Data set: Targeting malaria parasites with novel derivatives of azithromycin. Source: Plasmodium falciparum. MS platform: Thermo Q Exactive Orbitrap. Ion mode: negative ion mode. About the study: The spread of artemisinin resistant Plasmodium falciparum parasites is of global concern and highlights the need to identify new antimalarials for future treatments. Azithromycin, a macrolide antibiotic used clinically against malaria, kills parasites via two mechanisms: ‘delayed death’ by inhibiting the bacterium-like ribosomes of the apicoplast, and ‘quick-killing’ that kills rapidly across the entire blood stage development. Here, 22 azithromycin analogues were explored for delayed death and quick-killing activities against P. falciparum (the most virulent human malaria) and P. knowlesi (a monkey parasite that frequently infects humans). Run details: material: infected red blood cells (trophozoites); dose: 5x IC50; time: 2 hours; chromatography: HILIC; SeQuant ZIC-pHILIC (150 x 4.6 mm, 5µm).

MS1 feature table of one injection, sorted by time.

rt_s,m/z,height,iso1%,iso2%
949,414.766,5.5e4,-,-
949,338.817,5.3e4,-,-
949,422.799,4.8e4,-,-
949,558.707,4.6e4,-,-
949,438.772,4.1e4,-,-
949,200.904,3.3e4,-,-
949,474.723,3.3e4,-,-
949,580.690,3.2e4,-,-
949,604.740,3.0e4,-,-
950,436.774,1.0e5,-,-
950,224.166,9.1e4,-,-
950,354.818,4.2e4,-,-
950,496.711,4.0e4,-,-
950,300.860,3.2e4,-,-
952,394.775,6.8e4,-,-
952,296.858,5.9e4,-,-
952,378.802,5.2e4,-,-
952,516.712,4.5e4,-,-
952,322.045,3.8e4,-,-
952,478.757,3.8e4,-,-
953,356.821,1.0e5,-,-
953,372.794,9.5e4,-,-
953,312.832,9.4e4,-,-
953,134.047,7.8e4,-,-
953,456.776,6.1e4,-,-
953,472.749,5.5e4,-,-
953,494.729,4.0e4,-,-
953,274.865,3.3e4,-,-
953,410.746,3.2e4,-,-
954,240.890,7.5e4,-,-
954,208.894,7.4e4,-,-
954,274.836,6.5e4,-,-
954,348.807,5.9e4,-,-
954,430.751,5.3e4,-,-
954,332.833,4.7e4,-,-
954,290.839,4.6e4,-,-
954,508.726,4.2e4,-,-
954,530.705,3.7e4,-,-
954,258.862,3.6e4,-,-
954,446.722,3.5e4,-,-
